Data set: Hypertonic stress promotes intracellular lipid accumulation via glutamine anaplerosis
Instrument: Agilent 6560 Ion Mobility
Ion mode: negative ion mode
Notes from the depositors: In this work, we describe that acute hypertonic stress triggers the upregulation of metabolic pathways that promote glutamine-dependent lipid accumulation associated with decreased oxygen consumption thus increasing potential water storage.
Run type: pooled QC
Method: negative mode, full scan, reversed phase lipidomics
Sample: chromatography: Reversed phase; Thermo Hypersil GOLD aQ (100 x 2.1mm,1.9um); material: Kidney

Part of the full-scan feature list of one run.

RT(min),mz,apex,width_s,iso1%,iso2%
13.65,1589.1768,9.2e3,29,-,-
13.67,1567.1259,1.3e4,9,78,57
13.67,689.6447,1.2e4,31,-,-
13.68,1554.1399,1.7e4,13,88,61
13.68,820.5533,1.7e4,10,-,-
13.68,853.6377,1.3e4,22,71,-
13.68,1643.1883,1.1e4,18,-,-
13.68,1641.1346,9.4e3,10,-,-
13.68,619.6003,8.2e3,31,-,-
13.68,845.5578,7.8e3,6,-,-
13.70,1505.1123,2.1e4,9,-,-
13.70,1578.1094,1.5e4,14,99,-
13.70,1479.0996,1.3e4,22,-,-
13.70,595.0260,8.0e3,23,-,-
13.70,244.9863,7.9e3,22,-,-
13.70,679.0364,7.8e3,28,-,-
13.72,1572.1595,1.3e4,12,90,-
13.72,1570.1379,7.7e3,14,95,-
13.73,1520.1213,2.6e4,12,93,-
13.73,1626.1984,1.8e4,13,90,50
13.73,773.5744,1.5e4,8,-,-
13.73,351.0070,7.9e3,33,-,-
13.75,1600.1744,2.4e4,25,97,-
13.75,908.6030,2.0e4,11,58,-
13.75,1584.1648,2.0e4,20,89,56
13.75,777.6982,1.3e4,29,-,-
13.75,581.5263,1.2e4,32,-,-
13.75,1652.2116,9.8e3,11,102,-
13.75,319.0018,8.4e3,43,-,-
13.75,747.0428,7.8e3,22,-,-
13.77,924.5946,1.9e4,15,55,-
13.77,877.5835,1.9e4,12,71,-
13.77,649.6129,1.7e4,24,43,-
13.77,823.5674,1.2e4,8,60,-
13.77,1580.1428,9.7e3,30,96,90
13.77,733.6736,9.1e3,33,-,-
13.77,309.0002,8.6e3,53,-,-
13.77,677.0354,8.1e3,14,-,-
13.77,513.0218,7.7e3,16,-,-
13.77,1283.0738,7.7e3,4,-,-
